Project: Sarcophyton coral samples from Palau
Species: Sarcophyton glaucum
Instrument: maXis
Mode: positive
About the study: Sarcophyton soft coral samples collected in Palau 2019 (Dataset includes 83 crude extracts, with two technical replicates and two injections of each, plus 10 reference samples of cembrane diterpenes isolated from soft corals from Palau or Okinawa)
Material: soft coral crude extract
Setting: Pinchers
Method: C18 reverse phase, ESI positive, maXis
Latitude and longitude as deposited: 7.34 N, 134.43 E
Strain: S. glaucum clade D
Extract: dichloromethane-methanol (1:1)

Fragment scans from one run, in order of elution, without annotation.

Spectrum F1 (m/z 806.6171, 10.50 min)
strong (>30%): 806.617
weak (<5%): 803.606 739.574 738.575

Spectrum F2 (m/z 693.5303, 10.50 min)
strong (>30%): 693.530
weak (<5%): 652.488 651.484 624.469 623.466 412.270 411.264

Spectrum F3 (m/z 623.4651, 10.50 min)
strong (>30%): 623.466 540.003
medium (5-30%): 606.617 565.456 564.447 563.440 558.014 477.986 475.991 455.982 415.966 413.970 393.964 369.228

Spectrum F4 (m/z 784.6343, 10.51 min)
strong (>30%): 586.557 276.254
medium (5-30%): 784.632 766.622 605.568 604.565 588.561 587.555 424.368 375.243 328.310 294.264 277.256 259.225

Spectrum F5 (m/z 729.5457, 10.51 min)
strong (>30%): 726.563 441.290 383.359 147.090
medium (5-30%): 727.564 685.442 470.309 428.366 384.361 255.195 175.123 161.106 135.088 109.068

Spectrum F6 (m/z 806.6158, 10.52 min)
strong (>30%): 806.617
medium (5-30%): 739.570 738.574
weak (<5%): 804.626 804.564 803.629 803.602 803.550 741.590 614.541 496.312 224.182 191.978 128.114

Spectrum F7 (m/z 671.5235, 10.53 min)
strong (>30%): 671.524
medium (5-30%): 669.507 611.503
weak (<5%): 668.581 668.515 612.506 610.514 609.484 418.272 387.245 385.227 354.264 327.217 161.105

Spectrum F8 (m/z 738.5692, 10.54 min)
strong (>30%): 738.570
medium (5-30%): 616.559 615.557 614.549 483.327 482.324 359.301 358.298 333.194 315.179
weak (<5%): 664.531 408.281 407.276 184.052

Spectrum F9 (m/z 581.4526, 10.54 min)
strong (>30%): 581.453
medium (5-30%): 579.438 327.219 325.201 323.189
weak (<5%): 579.671 579.351 578.658 578.466 578.428 328.217 282.266 281.278 81.035

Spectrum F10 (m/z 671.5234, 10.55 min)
strong (>30%): 671.524
medium (5-30%): 669.509 612.505 611.501
weak (<5%): 668.566 613.510 610.511 609.489 418.268 388.246 387.245 385.225 354.262 327.221

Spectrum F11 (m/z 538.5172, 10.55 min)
strong (>30%): 264.252
medium (5-30%): 282.265 265.256 252.252
weak (<5%): 536.611 520.505 283.267 253.254

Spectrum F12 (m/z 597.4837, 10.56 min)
strong (>30%): 597.484
medium (5-30%): 595.471 341.236
weak (<5%): 595.328 594.603 541.455 540.444 539.438 538.427 537.431 356.380 345.228 343.214 342.237

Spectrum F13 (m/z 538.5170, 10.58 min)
strong (>30%): 264.253
medium (5-30%): 536.612 282.265 265.256 252.252
weak (<5%): 283.268 266.259 253.255

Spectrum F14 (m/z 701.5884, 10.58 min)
strong (>30%): 699.523 409.373 311.260 295.105 256.198 255.195 203.160 161.108 149.106 147.090 97.067 95.051 83.051
medium (5-30%): 175.126

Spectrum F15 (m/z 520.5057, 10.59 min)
strong (>30%): 264.252
medium (5-30%): 517.373 502.484 478.529 354.967 318.986 296.311 283.269 282.261 280.250 265.255 252.248
weak (<5%): 205.023

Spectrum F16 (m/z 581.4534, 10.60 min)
strong (>30%): 581.453
medium (5-30%): 579.453 325.203
weak (<5%): 329.233 328.217 327.216 327.183 326.204 323.186 295.172 282.261 277.207 121.071 105.041

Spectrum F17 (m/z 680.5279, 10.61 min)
strong (>30%): 680.528 424.278
medium (5-30%): 617.533 616.526 425.286 399.243 361.281 360.279
weak (<5%): 677.538 618.536 609.489 545.485 426.283 362.290

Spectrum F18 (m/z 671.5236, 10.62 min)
strong (>30%): 671.525
medium (5-30%): 387.242
weak (<5%): 669.506 669.327 668.576 668.521 611.497 610.518 609.488 418.273 389.250 388.250 354.267 289.126

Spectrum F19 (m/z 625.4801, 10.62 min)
strong (>30%): 622.028
medium (5-30%): 625.481 623.463 623.030 607.625 606.618 565.455 563.442 540.004 477.985 367.214
weak (<5%): 558.011 541.008 393.961

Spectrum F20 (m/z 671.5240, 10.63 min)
strong (>30%): 671.524
medium (5-30%): 388.245 387.242
weak (<5%): 669.506 668.508 611.508 610.505 609.491 561.505 418.275 389.246 385.227 327.218 289.130

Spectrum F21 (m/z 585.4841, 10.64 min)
strong (>30%): 585.484
medium (5-30%): 583.469 582.461 329.234
weak (<5%): 565.451 511.373 330.237 329.189 328.223 327.217 282.264

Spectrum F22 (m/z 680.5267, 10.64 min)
strong (>30%): 680.526 616.527
medium (5-30%): 617.529 425.282 424.279 360.277
weak (<5%): 677.523 623.473 618.534 546.492 545.487 426.283 362.294 361.279

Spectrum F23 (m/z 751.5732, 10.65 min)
strong (>30%): 751.573
weak (<5%): 749.586 748.573 709.524 469.307 392.281 383.360 362.272 361.263 184.054 93.036

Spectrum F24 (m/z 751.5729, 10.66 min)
strong (>30%): 751.572
weak (<5%): 749.575 709.530 470.308 469.311 392.286 362.269 361.265 307.285 184.052

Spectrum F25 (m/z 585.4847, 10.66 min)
strong (>30%): 585.485 583.468
medium (5-30%): 582.458 329.236
weak (<5%): 511.364 333.189 331.213 330.238 329.199 328.219 327.218 326.209 282.273 83.048

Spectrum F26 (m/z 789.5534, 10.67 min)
strong (>30%): 789.553
medium (5-30%): 787.593 786.590 729.530 297.083 279.072
weak (<5%): 730.534 678.427 677.426 674.467 617.404 505.274 280.073 207.081

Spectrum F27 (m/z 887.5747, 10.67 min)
strong (>30%): 609.269 592.262 591.260
medium (5-30%): 887.574 885.635 884.631 870.561 869.565 610.270 608.262 593.267 559.235 549.245 531.234

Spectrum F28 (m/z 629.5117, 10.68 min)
strong (>30%): 629.511 627.496
medium (5-30%): 626.531 626.485 608.625 567.469 373.265
weak (<5%): 566.464 371.247 355.058 345.226 342.201 223.045 169.047

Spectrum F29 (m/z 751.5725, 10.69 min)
strong (>30%): 751.573
weak (<5%): 749.572 709.520 581.451 470.313 469.312 392.284 362.265 361.265

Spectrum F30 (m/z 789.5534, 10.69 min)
strong (>30%): 789.552
medium (5-30%): 787.596 786.591 730.534 729.530 617.401 297.085 279.073
weak (<5%): 678.430 677.424 618.404 353.150 280.074 235.079

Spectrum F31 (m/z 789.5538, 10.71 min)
strong (>30%): 789.553
medium (5-30%): 787.590 786.587 730.532 729.534 677.423 297.083 279.072
weak (<5%): 618.409 617.403 280.075 261.060 233.061 207.081

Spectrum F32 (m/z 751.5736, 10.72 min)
strong (>30%): 751.574
medium (5-30%): 362.266 361.263 203.158
weak (<5%): 749.570 748.630 695.533 469.304 392.290 384.360 269.215 149.102 129.023 119.057

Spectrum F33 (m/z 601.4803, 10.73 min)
strong (>30%): 601.481 599.465 345.229
medium (5-30%): 347.235 346.232 343.213
weak (<5%): 599.542 598.495 543.467 349.264 301.197 275.150 179.121 125.065

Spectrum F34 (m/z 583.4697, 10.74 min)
strong (>30%): 583.468
medium (5-30%): 581.454 327.219 325.201
weak (<5%): 581.652 581.277 580.632 564.531 546.520 329.228 329.202 328.221 326.205 282.266

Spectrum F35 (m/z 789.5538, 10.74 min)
strong (>30%): 789.555
medium (5-30%): 787.588 786.592 730.536 729.529 353.148 297.083 279.071 251.076 233.063
weak (<5%): 677.426 617.402 298.088 280.076

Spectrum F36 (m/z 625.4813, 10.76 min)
strong (>30%): 622.030
medium (5-30%): 625.484 623.463 623.031 606.620 567.474 565.458 558.016 540.007
weak (<5%): 477.983 475.990 393.961 371.250 367.215

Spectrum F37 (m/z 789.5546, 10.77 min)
strong (>30%): 789.553 279.071
medium (5-30%): 787.614 787.579 729.532 297.084 233.066
weak (<5%): 786.588 730.532 677.423 353.150 298.084 280.074 261.062

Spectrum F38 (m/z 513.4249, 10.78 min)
strong (>30%): 513.424
medium (5-30%): 356.378 283.250 274.259 256.248
weak (<5%): 511.591 510.583 357.372 311.282 284.256 179.123 119.055 88.040

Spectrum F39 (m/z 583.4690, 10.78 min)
strong (>30%): 583.468 581.453 564.535
medium (5-30%): 566.547 565.536 546.524 329.238 327.216 325.203 300.279 284.278 282.262 280.248 266.270

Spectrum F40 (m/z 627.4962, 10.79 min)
strong (>30%): 627.497 624.468
medium (5-30%): 625.477 567.474 371.246
weak (<5%): 607.626 606.620 569.482 568.481 565.456 372.250 369.228 311.210 84.993

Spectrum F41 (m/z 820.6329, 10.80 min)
strong (>30%): 820.630
weak (<5%): 818.712 818.660 818.605 817.660 817.578 760.536 759.534 184.054

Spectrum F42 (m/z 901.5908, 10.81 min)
strong (>30%): 623.284 592.264 591.260
medium (5-30%): 901.596 870.571 869.564 625.275 624.292 622.278 593.265 563.266 559.229 532.247 531.240

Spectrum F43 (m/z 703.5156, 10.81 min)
strong (>30%): 703.515
medium (5-30%): 591.385
weak (<5%): 701.554 593.388 592.391 480.257 479.257 462.279 461.245 434.283 350.146 322.155 304.141 286.128

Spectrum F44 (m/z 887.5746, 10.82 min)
strong (>30%): 609.270 592.263 591.260
medium (5-30%): 887.574 870.565 869.563 610.273 608.264 593.265 559.234 549.247 531.237
weak (<5%): 820.632 532.241

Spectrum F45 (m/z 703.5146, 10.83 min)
strong (>30%): 703.514
medium (5-30%): 592.390 591.386
weak (<5%): 701.560 593.392 480.262 479.258 461.245 434.280 367.126 350.147 322.154 304.140 286.128

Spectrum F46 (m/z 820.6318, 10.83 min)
strong (>30%): 820.633
weak (<5%): 818.654 818.609 817.710 817.608 762.568 760.532 759.537 383.348 348.135 210.166 184.052 146.956 128.115

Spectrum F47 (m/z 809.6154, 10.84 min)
strong (>30%): 809.616
weak (<5%): 807.622 806.629 806.513 741.585 528.363 527.351 311.262 215.156 133.071

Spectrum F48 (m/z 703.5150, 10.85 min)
strong (>30%): 703.515
medium (5-30%): 592.392 591.386
weak (<5%): 701.539 593.394 480.259 479.256 462.285 461.245 434.286 350.151 322.158 304.145 286.130

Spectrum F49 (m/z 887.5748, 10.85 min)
strong (>30%): 609.271 592.264 591.260
medium (5-30%): 887.574 870.567 869.561 820.638 610.272 608.265 593.267 559.232 549.248 531.240
weak (<5%): 532.243

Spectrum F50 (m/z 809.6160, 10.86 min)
strong (>30%): 809.616
weak (<5%): 807.720 807.635 806.700 806.622 528.355 527.356

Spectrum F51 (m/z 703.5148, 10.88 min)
strong (>30%): 703.515
medium (5-30%): 592.392 591.386
weak (<5%): 701.535 700.557 647.447 593.394 480.264 479.256 367.125 350.150 322.149 175.125 135.090

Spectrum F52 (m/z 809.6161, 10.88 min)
strong (>30%): 809.617
weak (<5%): 807.707 807.612 806.709 806.604 744.544 527.355 409.374 317.234

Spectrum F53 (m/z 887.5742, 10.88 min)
strong (>30%): 609.272 592.262 591.260
medium (5-30%): 887.573 870.565 869.560 820.629 610.274 608.264 593.268 559.231 549.247 531.238
weak (<5%): 611.276

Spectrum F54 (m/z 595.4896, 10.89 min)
strong (>30%): 595.491
medium (5-30%): 592.680
weak (<5%): 593.683 593.493 593.326 356.376 339.219 327.323 233.101 226.933 163.126 158.935

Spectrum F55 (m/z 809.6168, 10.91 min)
strong (>30%): 809.616
weak (<5%): 807.721 807.623 806.678 806.613 741.589 610.557 583.248 527.353 409.376 369.344 311.261 165.067 128.114

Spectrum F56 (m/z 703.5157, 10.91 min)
strong (>30%): 703.516
medium (5-30%): 701.533 701.479 592.391 591.389 479.263 417.255 416.251 293.085 255.191
weak (<5%): 352.250 189.142 161.106 97.067

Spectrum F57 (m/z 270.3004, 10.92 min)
strong (>30%): 270.300
medium (5-30%): 226.235 187.206 186.200
weak (<5%): 268.251 227.236 184.184 102.095

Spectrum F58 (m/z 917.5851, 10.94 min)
strong (>30%): 917.586 886.561 885.559 640.285 639.281 579.259
medium (5-30%): 887.568 799.555 608.258 607.253 606.247 580.264 565.242 552.276

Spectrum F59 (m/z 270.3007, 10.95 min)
strong (>30%): 270.301 186.201
medium (5-30%): 226.233
weak (<5%): 268.249 254.231 187.205 184.184 133.078 124.064 102.094

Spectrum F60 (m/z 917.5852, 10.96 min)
strong (>30%): 917.585 885.558 639.281 607.254 579.258
medium (5-30%): 887.565 886.560 799.559 640.285 608.259 606.246 580.263 565.243 552.273

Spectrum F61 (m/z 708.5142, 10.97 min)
strong (>30%): 664.458 663.454 608.393 607.390 552.330 551.326 495.263
medium (5-30%): 665.463 609.397 553.332 496.267 439.197
weak (<5%): 497.269 440.201

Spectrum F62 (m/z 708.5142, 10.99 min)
strong (>30%): 664.457 663.455 608.395 607.391 552.330 551.327 495.262
medium (5-30%): 665.461 609.396 553.335 496.267 439.198
weak (<5%): 497.268 440.201

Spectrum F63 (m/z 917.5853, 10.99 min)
strong (>30%): 917.585 886.561 885.560 639.282 607.253 579.259
medium (5-30%): 799.554 685.438 641.291 640.289 608.259 580.260 565.245 521.247

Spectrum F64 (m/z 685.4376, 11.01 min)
strong (>30%): 685.437

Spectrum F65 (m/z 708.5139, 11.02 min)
strong (>30%): 664.458 663.455 608.393 607.391 552.330 551.327 495.263
medium (5-30%): 665.462 609.398 553.332 496.264 439.197
weak (<5%): 497.270 440.201

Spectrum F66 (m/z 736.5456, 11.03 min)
strong (>30%): 74.059
medium (5-30%): 734.639 733.607 733.539 669.543 607.389 480.312 429.373 416.308 369.346 365.261 331.174 203.161 147.093

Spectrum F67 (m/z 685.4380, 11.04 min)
strong (>30%): 685.437

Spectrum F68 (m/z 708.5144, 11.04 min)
strong (>30%): 663.454 608.394 607.391 552.329 551.326 495.262
medium (5-30%): 665.464 664.457 609.398 553.335 496.266 440.201 439.199
weak (<5%): 497.269

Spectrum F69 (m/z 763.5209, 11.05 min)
strong (>30%): 101.038
medium (5-30%): 761.614 760.584 707.504 102.095 102.041
weak (<5%): 760.501 729.547 715.407 559.514 384.364 369.338 226.932 97.042

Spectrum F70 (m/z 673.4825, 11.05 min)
strong (>30%): 673.481 293.123
medium (5-30%): 294.126
weak (<5%): 295.128

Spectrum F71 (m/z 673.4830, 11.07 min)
strong (>30%): 673.483 293.122
medium (5-30%): 294.125
weak (<5%): 295.127

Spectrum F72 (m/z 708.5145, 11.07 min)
strong (>30%): 664.459 663.455 608.396 607.391 552.332 551.327 495.262
medium (5-30%): 665.466 640.492 639.499 609.398 553.335 496.268 439.196

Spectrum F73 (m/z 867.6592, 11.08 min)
strong (>30%): 867.659
weak (<5%): 865.682 864.611 831.119 825.617 798.529 797.532 796.522 593.262 592.275 591.259 585.391 226.930 158.939

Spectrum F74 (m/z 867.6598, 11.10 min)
strong (>30%): 867.658
weak (<5%): 865.659 865.570 864.689 798.525 797.527 796.523 592.257 591.259 560.517 559.516 178.083 157.098 104.074

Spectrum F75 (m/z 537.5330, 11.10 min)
strong (>30%): 282.266
medium (5-30%): 299.293 283.268 281.281
weak (<5%): 537.538 300.295

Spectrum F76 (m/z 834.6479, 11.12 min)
strong (>30%): 834.649
weak (<5%): 832.612 831.615 831.120

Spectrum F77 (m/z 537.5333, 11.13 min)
strong (>30%): 282.265
medium (5-30%): 299.291 283.269 281.280
weak (<5%): 537.534 300.295 284.276

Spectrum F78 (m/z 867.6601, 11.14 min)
strong (>30%): 867.658
medium (5-30%): 796.532
weak (<5%): 865.665 864.557 849.677 830.630 803.617 798.537 797.538 593.276 215.154 104.074 64.937

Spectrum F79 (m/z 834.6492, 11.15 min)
strong (>30%): 834.649
weak (<5%): 831.617

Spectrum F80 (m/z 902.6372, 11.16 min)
strong (>30%): 835.651 834.650
medium (5-30%): 836.657
weak (<5%): 856.638 837.662

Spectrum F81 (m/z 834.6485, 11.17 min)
strong (>30%): 834.648
weak (<5%): 831.116

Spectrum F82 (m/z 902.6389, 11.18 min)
strong (>30%): 835.654 834.647
medium (5-30%): 856.633 836.655
weak (<5%): 837.660

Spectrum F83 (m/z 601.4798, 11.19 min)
strong (>30%): 601.481
weak (<5%): 599.518 599.471 599.425 598.497 359.286 282.260 268.138 224.108 179.119 169.082

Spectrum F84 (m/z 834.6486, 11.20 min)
strong (>30%): 834.649
weak (<5%): 832.713 832.596 831.617 831.112 830.606 226.933 224.179

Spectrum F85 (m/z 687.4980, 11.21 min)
strong (>30%): 687.499 685.437 279.107
medium (5-30%): 280.110

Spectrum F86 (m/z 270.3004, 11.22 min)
strong (>30%): 270.299 186.200
medium (5-30%): 226.235 102.096
weak (<5%): 230.130 159.090 156.151 128.116 100.042 97.068

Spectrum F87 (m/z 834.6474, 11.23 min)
strong (>30%): 834.649
weak (<5%): 832.728 832.616 832.126 831.624 831.116 830.600 771.578 707.488 706.611 563.458 226.933 224.187 128.110

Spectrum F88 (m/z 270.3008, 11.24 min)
strong (>30%): 270.300 186.199
medium (5-30%): 226.234 187.204
weak (<5%): 230.118 189.146 184.186 128.113 102.097 95.050 85.064

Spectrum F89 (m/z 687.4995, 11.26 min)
strong (>30%): 687.497 685.436 279.106
medium (5-30%): 280.110
weak (<5%): 684.590 293.121

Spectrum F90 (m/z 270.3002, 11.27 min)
strong (>30%): 270.300 186.200
medium (5-30%): 226.237 184.183
weak (<5%): 268.249 228.238 187.205 159.090 145.072 133.072 102.094 100.078 85.066

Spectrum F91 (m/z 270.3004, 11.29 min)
strong (>30%): 270.301 186.199
medium (5-30%): 226.235
weak (<5%): 227.240 187.201 184.181 172.063 142.129 102.095 95.051 83.047
